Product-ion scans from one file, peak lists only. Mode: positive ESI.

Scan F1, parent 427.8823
# m/z	Abundance %
427.882	100

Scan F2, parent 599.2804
# m/z	Abundance %
104.049	6
105.033	100
105.082	7
106.037	17
148.076	17
149.062	6
188.143	9
196.093	13
302.099	15
303.102	8
359.156	14
360.159	9
489.236	6
490.238	7
532.241	9
533.244	11
577.299	6
578.302	9

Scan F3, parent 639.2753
# m/z	Abundance %
109.028	90
110.032	28
111.033	4
120.044	62
121.029	29
122.032	10
124.112	3
150.128	3
169.171	3
228.066	100
229.069	84
230.071	24
509.274	16
617.295	12
618.298	40
619.301	38
620.302	5
621.291	3

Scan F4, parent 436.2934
# m/z	Abundance %
436.293	100

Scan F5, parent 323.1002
# m/z	Abundance %
91.053	100
92.055	8
99.015	58
225.088	12
226.094	2
247.072	4
323.099	4
